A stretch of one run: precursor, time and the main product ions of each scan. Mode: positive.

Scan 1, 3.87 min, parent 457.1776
peakList <- data.frame(mz = c(136.046, 144.022, 189.924, 207.977, 232.053, 239.865, 268.004, 270.926, 284.959, 287.954, 296.959, 309.740, 353.991, 376.053, 400.022, 406.865, 424.916, 432.147, 436.865, 438.055, 438.928),
  intensity = c(25, 17, 3, 16, 4, 9, 100, 6, 10, 4, 18, 9, 21, 31, 20, 8, 42, 15, 12, 14, 27))

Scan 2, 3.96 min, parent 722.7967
peakList <- data.frame(mz = c(396.155, 414.129, 415.123, 576.298, 577.242, 578.323, 704.287),
  intensity = c(5, 36, 10, 100, 35, 9, 4))

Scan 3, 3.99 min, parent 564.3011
peakList <- data.frame(mz = c(177.083, 180.990, 203.772, 264.803, 282.928, 287.772, 323.928, 324.122, 326.897, 329.023, 342.928, 372.990, 389.929, 397.050, 416.960, 419.820, 434.741, 436.938, 442.131, 451.178, 500.428, 506.054, 516.022, 527.928, 532.991, 534.522, 544.074, 545.867, 546.182, 546.781, 547.226, 548.261, 562.024),
  intensity = c(3, 5, 8, 14, 5, 7, 5, 5, 5, 6, 9, 4, 12, 8, 4, 9, 3, 4, 10, 4, 5, 4, 4, 6, 7, 6, 5, 17, 9, 5, 100, 16, 3))

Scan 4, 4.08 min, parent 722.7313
peakList <- data.frame(mz = c(396.135, 412.072, 414.156, 415.143, 558.163, 574.358, 575.328, 576.303, 576.650, 577.244, 577.485, 578.300, 704.389, 705.306, 720.443),
  intensity = c(3, 4, 37, 8, 5, 6, 4, 100, 6, 21, 6, 6, 4, 5, 14))

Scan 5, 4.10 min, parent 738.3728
peakList <- data.frame(mz = c(428.135, 430.140, 590.211, 591.263, 592.256, 718.388, 719.422, 720.395, 721.399, 736.301, 736.482),
  intensity = c(6, 5, 15, 8, 9, 9, 7, 100, 44, 7, 6))

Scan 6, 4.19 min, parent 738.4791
peakList <- data.frame(mz = c(394.069, 396.087, 410.123, 412.169, 428.112, 430.152, 430.383, 547.912, 558.301, 590.247, 592.271, 593.254, 594.358, 604.960, 632.932, 634.365, 675.335, 689.868, 690.990, 693.356, 708.211, 718.296, 718.468, 719.426, 720.429, 720.904, 721.092, 721.438, 722.421, 736.424),
  intensity = c(5, 5, 10, 5, 8, 8, 5, 3, 4, 15, 17, 9, 6, 3, 3, 4, 3, 4, 3, 4, 3, 19, 14, 12, 100, 4, 5, 46, 3, 11))

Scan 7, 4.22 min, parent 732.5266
peakList <- data.frame(mz = c(226.001, 238.053, 244.044, 275.865, 339.960, 357.928, 387.085, 405.970, 422.272, 424.053, 435.065, 488.138, 508.053, 566.428, 568.116, 576.808, 580.577, 582.742, 584.158, 586.139, 586.365, 587.333, 588.065, 588.260, 597.178, 664.929, 684.084, 684.576, 685.022, 696.429, 712.352, 713.276, 714.332, 715.040, 715.281, 730.330),
  intensity = c(6, 9, 9, 8, 15, 5, 5, 9, 5, 8, 5, 12, 5, 7, 5, 10, 14, 5, 14, 11, 12, 12, 9, 7, 7, 5, 9, 7, 10, 7, 56, 25, 100, 10, 36, 7))

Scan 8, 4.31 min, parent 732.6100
peakList <- data.frame(mz = c(243.803, 247.897, 282.116, 382.084, 390.093, 406.082, 406.354, 406.996, 408.147, 423.866, 424.128, 425.389, 426.022, 443.893, 462.866, 545.679, 567.991, 584.555, 585.299, 586.270, 586.641, 587.181, 588.247, 668.147, 670.271, 673.116, 694.120, 696.397, 699.522, 702.193, 714.236, 714.501, 715.265, 716.344, 716.559, 730.245),
  intensity = c(11, 11, 10, 11, 9, 28, 6, 13, 8, 14, 38, 9, 13, 7, 11, 13, 6, 13, 9, 100, 19, 41, 8, 9, 7, 7, 12, 6, 9, 18, 26, 8, 15, 7, 8, 13))

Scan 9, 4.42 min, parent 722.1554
peakList <- data.frame(mz = c(396.137, 414.160, 415.228, 558.357, 574.279, 575.301, 576.341, 577.318, 704.435, 704.655, 705.365, 720.386),
  intensity = c(4, 13, 4, 3, 6, 4, 38, 13, 100, 16, 42, 7))

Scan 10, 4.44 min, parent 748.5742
peakList <- data.frame(mz = c(324.841, 327.928, 330.022, 339.993, 380.937, 392.063, 422.201, 428.004, 438.086, 443.971, 445.842, 471.991, 501.897, 514.866, 549.866, 566.928, 571.022, 650.084, 651.147, 668.022, 683.147, 700.385, 700.662, 701.371, 712.429, 713.278, 718.439, 727.245, 728.338, 729.017, 729.380, 730.070, 730.434, 731.397, 732.499, 746.383),
  intensity = c(19, 11, 5, 5, 7, 8, 9, 6, 15, 12, 6, 5, 8, 6, 7, 7, 7, 10, 7, 6, 6, 100, 6, 39, 18, 12, 42, 8, 44, 12, 36, 9, 99, 44, 9, 13))

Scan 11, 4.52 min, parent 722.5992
peakList <- data.frame(mz = c(414.167, 558.307, 576.308, 577.238, 704.400, 704.672, 705.397, 706.404, 720.389),
  intensity = c(5, 5, 8, 3, 100, 4, 45, 11, 7))

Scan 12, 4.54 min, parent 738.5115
peakList <- data.frame(mz = c(260.138, 396.106, 412.135, 414.169, 428.097, 430.145, 431.128, 432.144, 590.287, 592.311, 593.323, 594.241, 703.408, 718.335, 718.509, 719.419, 720.400, 721.386, 736.411),
  intensity = c(3, 6, 11, 7, 3, 51, 11, 3, 6, 100, 37, 5, 5, 32, 8, 17, 38, 16, 7))

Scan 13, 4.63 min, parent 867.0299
peakList <- data.frame(mz = c(378.162, 396.177, 397.191, 558.277, 704.431, 704.654, 705.391, 706.411, 720.412, 721.413, 722.441, 850.472),
  intensity = c(8, 79, 30, 9, 82, 8, 36, 11, 100, 43, 14, 12))

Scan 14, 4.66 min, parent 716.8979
peakList <- data.frame(mz = c(254.022, 254.990, 348.990, 361.116, 372.048, 390.112, 391.022, 392.141, 408.007, 409.025, 409.242, 443.925, 454.992, 457.022, 552.423, 553.199, 554.323, 570.217, 572.276, 603.086, 619.992, 633.272, 653.117, 668.835, 673.454, 688.241, 697.056, 697.236, 698.309, 700.324, 700.584, 714.408),
  intensity = c(4, 4, 5, 5, 7, 5, 3, 8, 13, 6, 5, 9, 6, 4, 4, 5, 3, 11, 7, 8, 4, 6, 4, 3, 3, 3, 4, 5, 44, 100, 5, 5))

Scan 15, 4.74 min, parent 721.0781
peakList <- data.frame(mz = c(380.143, 394.094, 395.096, 412.166, 413.126, 414.158, 574.303, 575.282, 576.284, 704.431),
  intensity = c(3, 7, 3, 45, 10, 5, 100, 38, 20, 22))

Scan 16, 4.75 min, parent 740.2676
peakList <- data.frame(mz = c(414.075, 430.169, 432.136, 432.323, 433.135, 592.249, 593.124, 594.298, 595.316, 596.378, 720.374, 721.335, 722.238, 723.393, 738.428, 738.665),
  intensity = c(3, 8, 26, 4, 9, 8, 3, 100, 27, 4, 26, 9, 4, 6, 17, 4))

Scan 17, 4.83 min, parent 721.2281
peakList <- data.frame(mz = c(396.197, 412.096, 414.140, 415.157, 574.308, 575.318, 576.280, 576.444, 577.297, 704.424, 718.387),
  intensity = c(5, 15, 29, 5, 30, 12, 100, 7, 22, 7, 7))

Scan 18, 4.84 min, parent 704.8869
peakList <- data.frame(mz = c(378.193, 396.152, 397.113, 558.270, 559.287, 560.316),
  intensity = c(6, 33, 10, 100, 33, 10))

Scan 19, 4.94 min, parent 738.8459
peakList <- data.frame(mz = c(260.130, 326.147, 340.082, 341.147, 354.182, 355.245, 368.106, 369.140, 380.236, 382.165, 383.138, 384.164, 396.117, 397.137, 398.148, 412.134, 413.146, 414.157, 415.181, 470.265, 500.243, 558.254, 559.177, 576.296, 592.305, 594.259, 679.469, 704.428, 706.354, 707.368, 718.453, 720.425, 721.380, 721.544, 722.391, 736.486),
  intensity = c(7, 6, 7, 7, 6, 4, 13, 12, 5, 44, 11, 11, 24, 25, 4, 26, 8, 21, 8, 3, 4, 23, 5, 4, 9, 4, 3, 4, 18, 10, 5, 100, 38, 4, 8, 6))

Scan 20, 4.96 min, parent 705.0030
peakList <- data.frame(mz = c(366.069, 378.138, 379.137, 396.140, 397.074, 398.177, 558.290, 559.256, 560.304, 561.316, 640.085, 686.359, 689.321, 702.475),
  intensity = c(3, 8, 4, 36, 7, 21, 89, 41, 100, 3, 5, 3, 4, 5))

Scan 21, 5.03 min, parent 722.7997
peakList <- data.frame(mz = c(378.130, 379.129, 380.159, 381.054, 394.160, 396.132, 396.321, 397.220, 398.183, 412.101, 414.177, 415.137, 416.074, 556.363, 574.297, 575.251, 576.277, 577.272, 578.324, 704.388, 705.399, 706.352, 720.392),
  intensity = c(86, 17, 9, 3, 6, 24, 4, 8, 19, 4, 44, 9, 4, 3, 4, 4, 100, 39, 20, 94, 42, 7, 12))

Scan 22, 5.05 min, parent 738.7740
peakList <- data.frame(mz = c(340.162, 341.112, 354.110, 368.226, 369.253, 380.197, 381.149, 382.167, 384.161, 396.146, 397.145, 412.123, 414.143, 415.188, 428.125, 430.143, 431.123, 558.347, 559.328, 592.302, 593.237, 594.417, 692.416, 693.373, 693.527, 704.276, 704.434, 705.423, 706.323, 707.354, 718.271, 719.411, 720.390, 721.450, 722.402, 736.461),
  intensity = c(8, 6, 6, 15, 6, 31, 11, 24, 8, 49, 29, 26, 15, 7, 5, 50, 11, 9, 10, 100, 28, 5, 43, 22, 5, 5, 6, 9, 15, 6, 9, 7, 85, 41, 8, 14))

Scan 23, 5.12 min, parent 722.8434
peakList <- data.frame(mz = c(378.158, 379.184, 394.146, 396.147, 398.134, 412.148, 414.166, 415.171, 574.312, 575.311, 576.295, 577.314, 578.269, 704.404, 705.405, 706.362, 720.356),
  intensity = c(14, 5, 5, 8, 8, 6, 46, 11, 8, 9, 100, 37, 9, 43, 22, 4, 25))

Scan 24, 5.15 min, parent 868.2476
peakList <- data.frame(mz = c(396.179, 398.215, 560.333, 561.325, 704.582, 705.631, 706.471, 707.417, 708.434, 720.381, 721.478, 722.422, 850.531, 851.533, 866.516),
  intensity = c(6, 9, 33, 12, 6, 4, 100, 49, 7, 8, 5, 7, 41, 23, 20))

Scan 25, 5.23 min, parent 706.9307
peakList <- data.frame(mz = c(380.183, 398.171, 399.167, 560.334, 561.280, 562.258),
  intensity = c(6, 34, 10, 100, 38, 7))

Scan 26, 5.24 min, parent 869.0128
peakList <- data.frame(mz = c(380.130, 398.145, 399.168, 560.301, 706.445, 707.413, 708.479, 722.435, 723.405, 724.434),
  intensity = c(4, 69, 20, 6, 100, 38, 10, 97, 40, 10))

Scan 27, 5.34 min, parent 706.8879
peakList <- data.frame(mz = c(380.201, 398.152, 399.081, 560.282, 561.319, 562.272, 704.486),
  intensity = c(5, 36, 7, 100, 50, 7, 5))

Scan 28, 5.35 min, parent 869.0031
peakList <- data.frame(mz = c(398.163, 399.192, 400.239, 560.318, 561.340, 706.446, 707.404, 708.399, 722.441, 723.412, 724.440),
  intensity = c(39, 13, 3, 6, 3, 100, 41, 7, 92, 44, 10))

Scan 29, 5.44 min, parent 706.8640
peakList <- data.frame(mz = c(380.169, 398.181, 399.203, 560.284, 561.302, 562.295),
  intensity = c(4, 36, 6, 100, 35, 9))

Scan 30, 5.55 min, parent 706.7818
peakList <- data.frame(mz = c(380.158, 398.173, 399.154, 560.331, 561.274, 562.210),
  intensity = c(3, 31, 11, 100, 38, 5))

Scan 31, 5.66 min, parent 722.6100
peakList <- data.frame(mz = c(394.230, 412.167, 413.217, 414.143, 560.364, 574.351, 575.324, 576.289, 702.408, 704.408, 705.362, 706.375, 719.452, 720.426),
  intensity = c(3, 13, 5, 3, 7, 41, 30, 11, 6, 63, 24, 4, 7, 100))

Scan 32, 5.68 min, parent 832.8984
peakList <- data.frame(mz = c(380.137, 382.091, 398.204, 426.189, 542.330, 560.353, 561.321, 588.296, 589.259, 618.362, 672.490, 673.429, 686.394, 687.439, 688.377, 688.582, 689.456, 704.440, 705.389, 706.429, 707.409, 708.452, 718.422, 719.420, 720.427, 734.436, 735.372, 736.364, 764.480, 765.492, 766.430, 790.439, 802.427, 803.446, 804.483, 830.436),
  intensity = c(11, 5, 20, 12, 4, 30, 12, 43, 18, 7, 7, 6, 17, 7, 13, 7, 5, 100, 20, 94, 28, 7, 58, 22, 9, 57, 17, 6, 44, 15, 8, 3, 12, 5, 6, 7))

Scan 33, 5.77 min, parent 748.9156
peakList <- data.frame(mz = c(217.178, 272.865, 380.223, 381.150, 395.991, 398.163, 399.173, 404.034, 420.068, 426.109, 427.154, 481.944, 513.358, 560.268, 561.336, 562.321, 587.324, 588.293, 589.269, 602.266, 603.371, 604.212, 614.554, 618.272, 618.453, 621.378, 641.272, 686.270, 688.383, 689.435, 712.168, 718.415, 730.244, 731.313, 732.405, 746.435),
  intensity = c(4, 4, 12, 7, 4, 43, 17, 6, 5, 23, 8, 4, 6, 100, 31, 15, 5, 56, 39, 30, 12, 9, 5, 8, 4, 5, 4, 7, 81, 21, 5, 6, 12, 10, 30, 20))

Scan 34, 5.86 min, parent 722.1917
peakList <- data.frame(mz = c(204.031, 412.215, 559.210, 574.310, 575.261, 576.357, 579.154, 634.258, 650.086, 662.300, 676.444, 677.334, 678.422, 690.379, 691.361, 704.404, 705.409, 719.353, 720.429),
  intensity = c(4, 8, 3, 16, 12, 18, 5, 4, 3, 6, 4, 3, 4, 71, 33, 100, 54, 4, 27))

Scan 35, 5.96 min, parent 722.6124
peakList <- data.frame(mz = c(204.027, 205.070, 237.074, 251.040, 279.834, 323.084, 369.911, 379.015, 379.189, 380.142, 381.118, 382.098, 397.114, 412.158, 413.251, 414.138, 414.368, 415.140, 558.207, 574.307, 575.344, 576.272, 577.274, 651.428, 661.397, 676.402, 685.256, 690.420, 691.363, 692.436, 702.313, 703.330, 704.428, 705.419, 706.390, 720.442),
  intensity = c(7, 5, 5, 4, 4, 7, 5, 9, 5, 40, 6, 4, 14, 6, 10, 7, 6, 13, 7, 14, 14, 26, 13, 4, 4, 5, 5, 60, 26, 7, 7, 5, 100, 79, 13, 45))

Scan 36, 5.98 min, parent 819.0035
peakList <- data.frame(mz = c(398.141, 560.339, 561.317, 562.334, 588.383, 618.319, 704.450, 705.416, 706.410, 707.413, 814.500, 816.527),
  intensity = c(5, 33, 16, 5, 3, 4, 100, 40, 34, 9, 5, 5))

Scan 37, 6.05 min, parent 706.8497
peakList <- data.frame(mz = c(380.144, 381.163, 398.168, 399.196, 560.297, 561.303, 562.300),
  intensity = c(5, 4, 33, 11, 100, 40, 8))

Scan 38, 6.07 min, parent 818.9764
peakList <- data.frame(mz = c(380.211, 398.148, 560.316, 561.361, 562.330, 588.293, 618.426, 630.309, 704.418, 705.397, 706.403, 707.429, 816.505),
  intensity = c(3, 4, 30, 15, 4, 3, 4, 4, 100, 32, 28, 11, 14))

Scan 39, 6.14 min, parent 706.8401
peakList <- data.frame(mz = c(380.196, 398.152, 399.122, 560.315, 561.294, 562.272, 688.113, 689.157),
  intensity = c(4, 29, 6, 100, 36, 7, 4, 4))

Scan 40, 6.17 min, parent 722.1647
peakList <- data.frame(mz = c(209.003, 211.041, 213.061, 223.021, 227.089, 229.056, 235.060, 237.038, 239.099, 251.036, 253.050, 269.045, 279.077, 297.066, 315.089, 321.116, 359.056, 377.120, 378.199, 380.209, 395.118, 396.178, 397.107, 413.141, 414.165, 415.109, 477.078, 557.289, 575.271, 576.243, 623.193, 703.387, 704.376, 705.371),
  intensity = c(3, 7, 11, 3, 4, 3, 5, 4, 9, 17, 4, 13, 7, 8, 6, 4, 3, 30, 6, 5, 37, 14, 4, 28, 6, 5, 7, 5, 29, 8, 5, 100, 46, 9))

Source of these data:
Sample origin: Fungi
MS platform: amaZon X
Study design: Crude extracts of many fungal strains isolated from plant root endosphere were profiled by UPLC-ESI-MS/MS for chemotaxonomy. Each run is a different strain in pure culture.
Preparation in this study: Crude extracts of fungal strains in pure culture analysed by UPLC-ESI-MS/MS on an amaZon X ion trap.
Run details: method: UPLC-ESI-MS/MS, amaZon X; material: crude extract of pure fungal culture; setting: root endosphere isolate
Title: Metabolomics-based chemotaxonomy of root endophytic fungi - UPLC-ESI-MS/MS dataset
